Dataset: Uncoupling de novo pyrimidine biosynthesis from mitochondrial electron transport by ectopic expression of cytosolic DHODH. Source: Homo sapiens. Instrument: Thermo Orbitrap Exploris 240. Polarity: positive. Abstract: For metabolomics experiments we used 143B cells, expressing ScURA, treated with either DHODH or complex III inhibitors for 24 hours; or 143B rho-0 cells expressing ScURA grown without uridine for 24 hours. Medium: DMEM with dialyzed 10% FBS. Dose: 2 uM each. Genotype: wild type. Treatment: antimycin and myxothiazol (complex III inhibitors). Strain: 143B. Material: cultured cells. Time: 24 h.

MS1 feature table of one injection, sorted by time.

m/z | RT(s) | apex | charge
166.065 | 212 | 9.7e4 | -
292.129 | 212 | 9.1e4 | -
166.112 | 212 | 8.3e4 | -
204.042 | 212 | 8.0e4 | -
237.087 | 213 | 1.2e6 | 1
207.113 | 213 | 3.1e5 | -
193.095 | 213 | 2.2e5 | -
166.116 | 213 | 1.7e5 | -
254.111 | 213 | 1.6e5 | -
166.057 | 213 | 1.5e5 | -
387.085 | 213 | 1.4e5 | -
353.147 | 213 | 1.4e5 | -
166.073 | 213 | 1.4e5 | -
91.054 | 213 | 1.2e5 | -
166.103 | 213 | 1.0e5 | -
166.071 | 213 | 9.4e4 | -
166.110 | 213 | 8.8e4 | -
275.043 | 213 | 8.6e4 | -
411.062 | 213 | 8.1e4 | -
210.050 | 214 | 1.1e6 | 1
219.097 | 214 | 9.4e5 | -
188.068 | 214 | 6.0e5 | 1
239.103 | 214 | 1.1e5 | -
332.170 | 214 | 1.1e5 | -
367.198 | 214 | 8.6e4 | -
104.062 | 214 | 8.1e4 | -
397.111 | 214 | 8.1e4 | -
167.083 | 215 | 7.5e5 | -
103.054 | 215 | 7.2e5 | -
190.086 | 215 | 6.2e5 | 1
552.164 | 215 | 2.1e5 | -
409.067 | 215 | 2.0e5 | -
236.073 | 215 | 1.8e5 | -
377.174 | 215 | 1.7e5 | -
421.138 | 215 | 1.5e5 | -
226.927 | 215 | 1.2e5 | -
121.078 | 215 | 1.1e5 | -
331.165 | 215 | 1.0e5 | -
118.065 | 215 | 8.9e4 | -
209.092 | 215 | 8.9e4 | -
227.139 | 215 | 7.9e4 | -
131.049 | 215 | 7.8e5 | 1
404.218 | 215 | 7.3e5 | -
203.103 | 215 | 7.2e5 | -
760.585 | 215 | 2.1e5 | 1
361.075 | 215 | 1.6e5 | 1
459.285 | 215 | 9.8e4 | 1
219.033 | 215 | 8.8e4 | -
478.255 | 215 | 8.7e4 | -
739.225 | 215 | 8.2e4 | -
260.124 | 215 | 7.6e4 | -
130.050 | 216 | 5.7e5 | -
262.119 | 216 | 3.2e5 | -
255.145 | 216 | 2.5e5 | -
362.086 | 216 | 1.5e5 | -
107.049 | 217 | 2.6e5 | -
226.925 | 217 | 1.2e5 | -
244.064 | 217 | 1.1e5 | -
168.087 | 217 | 8.2e4 | -
166.091 | 219 | 1.0e6 | -
166.096 | 219 | 2.2e5 | -
189.073 | 219 | 1.5e5 | -
319.055 | 219 | 1.2e5 | -
284.160 | 219 | 8.5e4 | -
195.123 | 220 | 4.2e5 | -
384.177 | 220 | 1.1e5 | -
284.101 | 221 | 1.8e5 | -
167.084 | 222 | 5.1e5 | -
228.098 | 222 | 1.7e5 | -
166.097 | 222 | 8.0e4 | -
341.122 | 223 | 1.2e5 | -
371.193 | 223 | 1.1e5 | -
204.106 | 223 | 8.1e4 | -
190.107 | 224 | 8.7e5 | -
186.076 | 224 | 2.7e5 | -
114.055 | 224 | 1.1e5 | -
195.123 | 226 | 4.5e5 | -
371.316 | 226 | 7.7e4 | -
212.098 | 227 | 1.9e5 | -
221.092 | 228 | 1.5e5 | -
212.089 | 228 | 1.1e5 | -
174.014 | 228 | 4.5e5 | -
103.087 | 229 | 1.2e6 | -
98.071 | 229 | 9.1e5 | -
101.071 | 229 | 2.6e5 | -
112.087 | 229 | 1.6e5 | -
111.092 | 229 | 8.1e4 | -
203.081 | 230 | 8.2e4 | -
88.076 | 232 | 9.6e5 | 1
452.167 | 232 | 9.2e4 | -
263.061 | 236 | 8.6e4 | -
190.107 | 237 | 9.1e5 | -
174.014 | 237 | 6.2e5 | -
184.060 | 237 | 1.9e5 | -
187.108 | 238 | 3.6e5 | 1
161.092 | 238 | 2.4e5 | -
303.056 | 239 | 4.3e5 | -
220.101 | 239 | 2.7e5 | -
195.088 | 239 | 1.8e5 | -
129.102 | 239 | 1.2e5 | -
132.123 | 240 | 7.7e4 | -
130.050 | 241 | 1.2e6 | -
257.053 | 241 | 2.3e5 | -
87.093 | 242 | 1.0e5 | -
786.601 | 242 | 8.6e4 | -
212.102 | 242 | 7.9e4 | -
315.301 | 243 | 7.9e4 | -
132.098 | 244 | 1.1e6 | -
132.095 | 245 | 2.4e5 | -
371.237 | 245 | 2.2e5 | -
132.122 | 245 | 1.4e5 | -
176.066 | 245 | 1.2e5 | -
318.300 | 245 | 9.1e4 | -
204.123 | 246 | 1.0e6 | -
190.107 | 246 | 8.6e5 | -
142.948 | 246 | 8.7e4 | -
195.123 | 247 | 4.2e5 | -
217.118 | 247 | 1.5e5 | -
450.211 | 247 | 8.3e4 | -
332.122 | 247 | 7.6e4 | -
130.159 | 248 | 6.1e5 | -
132.080 | 248 | 1.6e5 | -
267.109 | 248 | 7.6e4 | -
133.099 | 250 | 6.2e5 | -
212.102 | 250 | 9.4e4 | -
204.123 | 251 | 9.7e5 | 1
134.106 | 251 | 6.7e5 | -
173.128 | 251 | 2.9e5 | -
213.095 | 251 | 1.2e5 | -
258.991 | 251 | 1.0e5 | -
131.082 | 251 | 8.7e4 | -
316.285 | 251 | 7.5e4 | -
174.014 | 252 | 7.0e5 | -
120.081 | 253 | 6.3e5 | -
202.071 | 253 | 1.1e5 | -
226.926 | 253 | 1.1e5 | -
132.080 | 253 | 1.0e5 | -
370.234 | 254 | 1.0e6 | -
130.159 | 254 | 7.8e5 | -
184.060 | 254 | 1.8e5 | -
536.126 | 254 | 9.5e4 | -
189.087 | 255 | 5.3e5 | -
132.111 | 255 | 2.4e5 | -
99.055 | 255 | 1.4e5 | -
190.107 | 255 | 9.5e5 | -
325.038 | 255 | 3.8e5 | -
385.102 | 255 | 2.9e5 | -
192.065 | 255 | 2.6e5 | -
131.053 | 255 | 8.0e4 | -
211.069 | 256 | 2.9e5 | -
191.103 | 256 | 1.6e5 | -
87.093 | 256 | 1.1e5 | -
133.102 | 257 | 7.9e4 | -
130.159 | 258 | 7.9e5 | 1
220.118 | 258 | 2.7e5 | -
319.116 | 258 | 1.9e5 | -
270.075 | 258 | 1.5e5 | -
341.098 | 258 | 9.4e4 | -
132.123 | 259 | 1.3e5 | -
209.092 | 260 | 9.1e5 | 1
162.076 | 260 | 2.9e5 | -
231.074 | 260 | 1.4e5 | -
350.192 | 260 | 1.3e5 | -
454.081 | 260 | 8.4e4 | -
84.044 | 261 | 1.2e5 | -
201.087 | 261 | 1.1e5 | -
253.056 | 261 | 7.5e4 | -
130.050 | 262 | 1.1e6 | -
213.094 | 262 | 1.0e5 | -
127.073 | 263 | 1.4e5 | -
140.986 | 263 | 7.7e4 | -
444.270 | 264 | 1.0e5 | -
132.081 | 265 | 1.5e5 | -
103.087 | 266 | 1.2e6 | -
98.071 | 266 | 1.0e6 | -
130.050 | 266 | 7.7e5 | -
101.071 | 266 | 2.5e5 | -
112.087 | 266 | 1.6e5 | -
80.049 | 266 | 1.2e5 | -
86.085 | 266 | 8.9e4 | -
118.086 | 267 | 4.8e5 | -
132.110 | 267 | 1.2e5 | -
425.301 | 267 | 1.1e5 | -
132.080 | 268 | 1.3e5 | -
514.312 | 268 | 1.3e5 | 1
332.047 | 269 | 1.1e5 | -
69.070 | 270 | 5.9e5 | 1
270.145 | 270 | 1.7e5 | -
176.066 | 270 | 1.4e5 | -
227.064 | 270 | 7.6e4 | -
104.053 | 271 | 7.0e5 | -
86.095 | 271 | 2.1e5 | -
212.088 | 272 | 1.1e5 | -
389.203 | 273 | 1.9e5 | 1
291.070 | 273 | 1.2e5 | -
104.053 | 274 | 1.0e6 | -
132.111 | 274 | 1.5e5 | -
87.093 | 274 | 1.2e5 | -
172.060 | 274 | 1.2e5 | -
354.028 | 274 | 1.0e5 | -
195.123 | 275 | 4.3e5 | -
150.054 | 275 | 1.7e5 | -
152.054 | 277 | 1.2e6 | -
150.055 | 278 | 2.0e5 | -
258.108 | 279 | 2.0e5 | -
310.140 | 280 | 1.9e5 | -
343.190 | 280 | 1.0e5 | -
298.186 | 280 | 8.0e4 | -
132.105 | 280 | 6.9e5 | -
212.099 | 280 | 2.5e5 | -
150.054 | 280 | 2.2e5 | -
152.062 | 280 | 1.7e5 | -
203.004 | 281 | 3.5e5 | -
280.139 | 281 | 1.8e5 | -
212.089 | 281 | 1.6e5 | -
134.035 | 283 | 2.6e5 | -
280.090 | 283 | 1.5e5 | -
189.087 | 284 | 6.6e5 | 1
171.149 | 284 | 6.2e5 | -
194.022 | 284 | 2.5e5 | -
151.058 | 285 | 4.1e5 | -
221.113 | 285 | 1.8e5 | -
361.037 | 286 | 5.0e5 | -
377.011 | 286 | 8.6e4 | -
331.161 | 286 | 7.9e4 | -
102.055 | 287 | 3.3e5 | -
151.055 | 287 | 2.0e5 | -
214.100 | 287 | 1.1e5 | -
61.011 | 287 | 8.2e4 | -
189.074 | 288 | 7.4e5 | -
148.043 | 288 | 2.6e5 | -
212.090 | 288 | 1.4e5 | -
407.159 | 288 | 1.3e5 | -
188.035 | 288 | 1.1e5 | -
190.107 | 289 | 1.2e6 | -
388.190 | 289 | 3.2e5 | -
361.146 | 289 | 1.4e5 | -
133.133 | 289 | 7.6e4 | -
166.053 | 290 | 3.1e5 | -
135.028 | 290 | 2.3e5 | -
150.064 | 290 | 1.3e5 | -
146.027 | 290 | 1.2e5 | -
213.123 | 290 | 8.5e4 | -
102.037 | 290 | 7.6e4 | -
195.123 | 291 | 4.7e5 | -
594.107 | 291 | 1.4e5 | -
205.088 | 291 | 8.7e4 | -
318.106 | 291 | 8.3e4 | -
383.019 | 292 | 3.1e5 | -
87.026 | 292 | 7.7e4 | -
159.092 | 293 | 8.7e5 | 1
151.065 | 293 | 8.3e4 | -
414.092 | 293 | 4.8e5 | -
218.113 | 293 | 1.3e5 | -
133.034 | 293 | 1.0e5 | -
150.062 | 294 | 2.8e5 | -
132.081 | 295 | 8.1e4 | -
118.086 | 296 | 5.1e5 | -
176.037 | 296 | 1.6e5 | -
133.105 | 299 | 6.2e5 | -
173.092 | 299 | 3.9e5 | -
139.050 | 299 | 2.4e5 | -
319.140 | 300 | 3.6e5 | 1
188.066 | 300 | 2.1e5 | -
219.076 | 300 | 1.3e5 | -
177.087 | 300 | 1.3e5 | -
462.198 | 300 | 9.8e4 | 1
146.060 | 301 | 4.3e5 | -
160.095 | 301 | 2.4e5 | -
296.124 | 301 | 8.8e4 | -
243.053 | 302 | 3.8e5 | 1
206.094 | 302 | 2.7e5 | -
429.076 | 302 | 1.1e5 | -
143.073 | 302 | 9.4e4 | -
191.081 | 302 | 8.5e4 | -
249.061 | 303 | 9.0e5 | 1
227.079 | 303 | 8.8e5 | 1
194.048 | 303 | 7.5e5 | -
416.185 | 303 | 6.6e5 | 1
431.169 | 303 | 2.8e5 | 1
443.229 | 303 | 2.6e5 | 1
218.113 | 303 | 1.8e5 | -
132.081 | 303 | 1.4e5 | -
133.105 | 304 | 5.6e5 | -
218.092 | 304 | 3.2e5 | -
295.129 | 304 | 1.2e5 | -
157.076 | 304 | 1.1e5 | -
265.035 | 304 | 7.6e4 | -
85.076 | 305 | 4.6e5 | -
221.092 | 305 | 4.2e5 | -
103.087 | 305 | 2.9e5 | -
170.060 | 305 | 2.9e5 | 1
220.118 | 305 | 1.9e5 | -
130.065 | 305 | 1.7e5 | -
175.086 | 305 | 1.7e5 | -
189.068 | 305 | 1.6e5 | 1
158.084 | 305 | 7.9e4 | -
188.076 | 307 | 2.3e5 | -
407.094 | 307 | 2.6e5 | -
160.076 | 307 | 9.9e4 | -
188.078 | 308 | 9.3e4 | -
220.118 | 309 | 2.4e5 | -
239.103 | 309 | 1.3e5 | -
205.102 | 310 | 2.4e5 | -
426.187 | 311 | 1.3e5 | -
240.095 | 312 | 9.4e4 | -
194.048 | 313 | 8.3e5 | -
218.113 | 313 | 2.5e5 | -
222.097 | 314 | 1.7e5 | -
212.090 | 314 | 1.6e5 | -
173.092 | 315 | 4.7e5 | -
204.087 | 315 | 3.6e5 | -
244.079 | 315 | 3.5e5 | -
186.076 | 316 | 1.6e5 | -
112.051 | 316 | 1.0e5 | -
244.093 | 317 | 1.8e5 | -
212.102 | 317 | 1.1e5 | -
415.095 | 317 | 7.9e4 | -
342.202 | 318 | 9.0e4 | -
315.158 | 319 | 1.1e5 | -
191.111 | 320 | 1.4e5 | -
212.099 | 320 | 2.8e5 | -
203.103 | 321 | 2.9e5 | -
261.144 | 321 | 2.4e5 | -
244.129 | 321 | 1.8e5 | -
148.097 | 321 | 9.1e4 | -
204.098 | 321 | 7.5e4 | -
248.124 | 322 | 3.2e5 | 1
322.187 | 322 | 1.3e5 | -
286.105 | 322 | 1.1e5 | -
147.076 | 322 | 8.3e4 | -
284.197 | 323 | 1.6e5 | 1
226.080 | 323 | 1.2e5 | -
294.181 | 323 | 8.6e4 | -
203.004 | 324 | 3.0e5 | -
86.060 | 324 | 3.0e5 | -
213.095 | 324 | 1.3e5 | -
283.127 | 324 | 8.2e4 | -
195.088 | 325 | 2.4e5 | -
247.129 | 325 | 9.7e4 | -
207.098 | 325 | 8.9e4 | -
227.114 | 326 | 4.3e5 | 1
212.090 | 326 | 1.9e5 | -
367.143 | 326 | 1.2e5 | -
270.106 | 326 | 9.5e4 | -
357.250 | 327 | 7.6e4 | -
257.124 | 328 | 2.7e5 | -
216.030 | 328 | 1.3e5 | -
196.080 | 329 | 1.8e5 | -
132.102 | 330 | 1.1e6 | -
385.256 | 330 | 8.9e4 | -
279.159 | 330 | 7.5e4 | -
212.088 | 331 | 1.5e5 | -
378.133 | 331 | 1.1e5 | -
244.118 | 331 | 8.7e4 | -
356.218 | 332 | 9.3e5 | -
203.139 | 332 | 3.1e5 | -
190.107 | 333 | 1.3e6 | -
220.118 | 333 | 1.2e6 | -
166.086 | 333 | 5.8e5 | -
194.117 | 333 | 3.3e5 | -
195.088 | 333 | 2.9e5 | -
219.097 | 333 | 1.0e5 | -
291.085 | 333 | 8.3e4 | -
130.086 | 333 | 4.4e5 | -
172.116 | 333 | 2.8e5 | -
411.285 | 333 | 1.4e5 | -
118.083 | 334 | 6.3e5 | -
118.090 | 334 | 2.2e5 | -
364.268 | 334 | 1.3e5 | -
126.133 | 334 | 1.1e5 | -
357.221 | 335 | 1.8e5 | -
159.113 | 335 | 1.1e5 | -
226.926 | 335 | 1.1e5 | -
126.139 | 335 | 1.0e5 | -
190.107 | 336 | 1.1e6 | -
500.297 | 336 | 1.1e5 | -
79.125 | 336 | 8.1e4 | -
575.130 | 337 | 4.4e5 | 1
119.083 | 337 | 3.2e5 | -
125.130 | 337 | 2.9e5 | -
195.088 | 337 | 2.5e5 | -
597.112 | 337 | 2.0e5 | -
162.050 | 338 | 1.4e5 | -
118.092 | 338 | 1.1e5 | -
118.104 | 338 | 1.1e5 | -
116.087 | 338 | 1.0e5 | -
118.089 | 339 | 5.1e5 | -
260.197 | 339 | 2.4e5 | 1
213.095 | 339 | 1.6e5 | -
224.128 | 339 | 9.0e4 | -
220.118 | 340 | 5.9e5 | -
212.088 | 340 | 1.6e5 | -
257.074 | 340 | 9.2e4 | -
631.050 | 340 | 8.4e4 | -
314.269 | 340 | 8.3e4 | -
195.123 | 341 | 3.9e5 | -
118.091 | 341 | 1.4e5 | -
146.165 | 341 | 1.1e5 | -
226.927 | 341 | 1.0e5 | -
